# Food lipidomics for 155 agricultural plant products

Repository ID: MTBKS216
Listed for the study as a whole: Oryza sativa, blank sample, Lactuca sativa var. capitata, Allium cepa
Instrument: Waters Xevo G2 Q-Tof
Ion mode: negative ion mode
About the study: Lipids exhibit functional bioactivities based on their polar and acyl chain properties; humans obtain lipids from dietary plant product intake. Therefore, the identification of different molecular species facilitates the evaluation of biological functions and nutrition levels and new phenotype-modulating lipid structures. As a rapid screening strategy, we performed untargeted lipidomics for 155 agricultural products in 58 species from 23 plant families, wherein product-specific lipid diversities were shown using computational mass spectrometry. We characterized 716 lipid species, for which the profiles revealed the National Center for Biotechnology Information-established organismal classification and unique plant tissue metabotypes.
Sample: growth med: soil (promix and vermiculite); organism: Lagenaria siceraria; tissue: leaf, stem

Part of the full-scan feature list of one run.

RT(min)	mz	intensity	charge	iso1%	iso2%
1.90	303.938	2.0e2	-	-	-
1.90	243.902	2.4e2	-	-	-
1.92	255.824	6.8e2	-	-	-
1.92	691.437	2.1e2	-	-	-
1.93	299.204	3.1e2	-	-	-
1.93	134.038	2.9e2	-	-	-
1.93	341.088	2.8e2	-	-	-
1.93	106.042	2.2e2	-	-	-
1.94	299.868	2.8e2	-	-	-
1.94	157.054	1.9e2	-	-	-
1.95	669.453	5.9e2	-	-	-
1.95	123.058	2.1e2	-	-	-
1.95	693.465	3.2e2	-	-	-
1.95	121.036	2.6e2	-	-	-
1.96	221.844	7.6e2	-	-	-
1.96	416.294	6.4e2	-	-	-
1.96	144.882	4.4e2	-	-	-
1.96	101.936	2.0e2	-	-	-
1.97	107.026	2.4e2	-	-	-
1.97	109.038	5.9e2	-	-	-
1.98	120.056	2.9e2	-	-	-
1.98	160.843	3.1e2	-	-	-
1.98	144.922	2.9e2	-	-	-
1.98	116.929	2.4e2	-	-	-
2.01	257.821	5.3e2	-	-	-
2.01	444.320	7.2e2	1	44	-
2.01	261.893	2.9e2	-	-	-
2.02	320.718	3.9e2	-	-	-
2.02	603.148	3.6e2	-	-	-
2.02	123.055	2.3e2	-	-	-
2.02	257.817	5.9e2	-	-	-
2.03	199.803	5.6e2	-	-	-
2.03	255.824	5.4e2	-	-	-
2.03	409.308	4.7e2	-	-	-
2.03	137.010	2.5e2	-	-	-
2.03	142.883	2.4e2	-	-	-
2.04	255.819	5.1e2	-	-	-
2.04	106.040	1.9e2	-	-	-
2.04	505.292	3.7e2	-	-	-
2.04	671.466	3.6e2	-	-	-
2.04	669.466	3.4e2	-	-	-
2.04	222.831	2.0e2	-	-	-
2.05	693.452	2.6e2	-	-	-
2.05	263.891	2.7e2	-	-	-
2.06	180.842	7.4e2	-	-	-
2.06	671.459	3.2e2	-	-	-
2.06	670.461	2.9e2	-	-	-
2.07	658.415	2.1e2	-	-	-
2.07	223.836	3.1e2	-	-	-
2.07	299.867	2.3e2	-	-	-
2.07	691.430	1.9e2	-	-	-
2.07	107.024	3.6e2	-	-	-
2.07	101.932	2.9e2	-	-	-
2.08	322.718	6.5e2	-	-	-
2.08	259.820	3.0e2	-	-	-
2.08	200.857	2.7e2	-	-	-
2.08	221.841	7.0e2	-	-	-
2.09	320.717	2.7e2	-	-	-
2.09	693.454	2.4e2	-	-	-
2.09	255.823	5.9e2	-	-	-
2.09	148.054	2.0e2	-	-	-
2.09	199.810	4.8e2	-	-	-
2.09	136.049	3.2e2	-	-	-
2.10	162.840	5.1e2	-	-	-
2.11	341.090	2.2e2	-	-	-
2.11	297.867	3.3e2	-	-	-
2.12	180.839	6.7e2	-	-	-
2.12	768.442	2.0e2	-	-	-
2.12	259.825	1.9e2	-	-	-
2.13	398.272	2.4e2	-	-	-
2.13	142.881	2.1e2	-	-	-
2.14	393.303	2.5e2	-	-	-
2.14	675.419	3.0e2	-	-	-
2.14	162.842	2.9e2	-	-	-
2.14	259.820	2.0e2	-	-	-
2.15	691.421	2.1e2	-	-	-
2.15	153.869	2.0e2	-	-	-
2.15	320.716	2.7e2	-	-	-
2.15	137.008	2.1e2	-	-	-
2.15	695.477	2.1e2	-	-	-
2.15	257.816	6.7e2	-	-	-
2.15	1370.059	2.1e2	-	-	-
2.15	670.452	2.0e2	-	-	-
2.16	134.894	2.1e2	-	-	-
2.16	180.841	6.2e2	-	-	-
2.17	693.457	2.5e2	-	-	-
2.17	602.346	2.2e2	-	-	-
2.18	600.345	5.8e2	-	-	-
2.18	144.881	3.6e2	-	-	-
2.18	662.338	3.3e2	-	-	-
2.20	160.843	3.4e2	-	-	-
2.20	1192.750	3.2e2	-	-	-
2.21	481.297	2.7e2	-	-	-
2.21	144.927	2.6e2	-	-	-
2.23	725.357	2.4e2	-	-	-
2.23	320.713	2.2e2	-	-	-
2.23	136.049	2.0e2	-	-	-
2.23	691.439	2.3e2	-	-	-
2.25	255.823	6.4e2	-	-	-
2.25	322.711	2.5e2	-	-	-
2.25	602.333	2.1e2	-	-	-
2.25	182.838	1.9e2	-	-	-
2.25	162.842	3.8e2	-	-	-
2.25	693.464	2.5e2	-	-	-
2.26	493.290	6.0e2	1	34	-
2.26	144.883	2.3e2	-	-	-
2.26	187.946	2.0e2	-	-	-
2.26	671.465	2.9e2	-	-	-
2.26	299.200	2.1e2	-	-	-
2.27	669.455	4.8e2	-	-	-
2.27	374.273	4.5e2	-	-	-
2.27	261.891	3.8e2	-	-	-
2.28	137.010	2.5e2	-	-	-
2.28	106.040	2.5e2	-	-	-
2.28	399.285	2.3e2	-	-	-
2.28	200.857	2.0e2	-	-	-
2.28	160.842	3.0e2	-	-	-
2.28	263.889	1.9e2	-	-	-
2.29	478.134	2.5e2	-	-	-
2.30	660.434	6.1e2	-	-	-
2.30	136.055	2.1e2	-	-	-
2.30	661.426	1.9e2	-	-	-
2.30	478.141	3.8e2	-	-	-
2.30	223.841	2.2e2	-	-	-
2.31	693.453	3.8e2	-	-	-
2.31	220.850	2.0e2	-	-	-
2.31	516.106	4.0e2	-	-	-
2.31	692.451	2.2e2	-	-	-
2.31	695.467	2.0e2	-	-	-
2.31	257.818	5.0e2	-	-	-
2.31	137.005	2.2e2	-	-	-
2.32	691.435	2.8e2	-	-	-
2.33	261.888	4.0e2	-	-	-
2.33	445.317	3.9e2	-	-	-
2.33	107.025	2.9e2	-	-	-
2.33	187.857	5.9e2	-	-	-
2.33	144.879	3.5e2	-	-	-
2.34	341.090	2.3e2	-	-	-
2.35	180.840	7.1e2	-	-	-
2.35	221.845	6.7e2	-	-	-
2.35	770.464	3.2e2	-	-	-
2.35	120.058	2.4e2	-	-	-
2.35	134.031	2.2e2	-	-	-
2.35	162.839	3.7e2	-	-	-
2.36	255.826	4.6e2	-	-	-
2.36	263.891	2.4e2	-	-	-
2.36	671.464	4.0e2	-	-	-
2.36	225.799	2.0e2	-	-	-
2.37	259.816	3.0e2	-	-	-
2.37	200.863	3.0e2	-	-	-
2.37	261.901	2.8e2	-	-	-
2.37	142.881	2.2e2	-	-	-
2.37	676.415	3.6e2	-	-	-
2.37	411.319	2.8e2	-	-	-
2.37	401.290	3.9e2	-	-	-
2.37	771.466	2.3e2	-	-	-
2.37	444.326	2.1e2	-	-	-
2.38	199.803	4.0e2	-	-	-
2.38	320.719	3.2e2	-	-	-
2.38	670.454	4.2e2	-	-	-
2.38	611.382	3.0e2	-	-	-
2.38	693.444	2.9e2	-	-	-
2.39	199.806	6.2e2	-	-	-
2.39	255.826	5.0e2	-	-	-
2.39	419.297	2.4e2	-	-	-
2.39	223.841	2.3e2	-	-	-
2.39	101.936	2.0e2	-	-	-
2.40	500.210	2.7e2	-	-	-
2.40	377.143	2.1e2	-	-	-
2.40	465.318	5.8e2	-	-	-
2.40	466.320	3.8e2	-	-	-
2.41	406.148	2.9e2	-	-	-
2.42	401.302	3.0e2	-	-	-
2.42	148.052	2.9e2	-	-	-
2.42	121.043	2.7e2	-	-	-
2.42	322.708	2.4e2	-	-	-
2.42	106.042	1.9e2	-	-	-
2.42	144.923	3.9e2	-	-	-
2.42	378.147	3.4e2	-	-	-
2.42	783.458	2.9e2	-	-	-
2.44	568.361	4.3e2	-	-	-
2.44	225.794	2.7e2	-	-	-
2.45	782.471	6.9e2	-	-	-
2.45	255.822	5.9e2	-	-	-
2.45	137.005	2.7e2	-	-	-
2.45	297.869	2.1e2	-	-	-
2.45	142.886	1.9e2	-	-	-
2.46	102.932	2.1e2	-	-	-
2.46	299.204	1.9e2	-	-	-
2.46	160.843	3.9e2	-	-	-
2.46	115.918	2.3e2	-	-	-
2.47	671.471	5.4e2	-	-	-
2.47	142.881	2.9e2	-	-	-
2.47	696.469	2.3e2	-	-	-
2.48	106.038	6.3e2	-	-	-
2.48	146.966	2.0e2	-	-	-
2.48	259.819	2.1e2	-	-	-
2.49	610.379	3.5e2	-	-	-
2.49	162.843	3.0e2	-	-	-
2.50	261.895	2.2e2	-	-	-
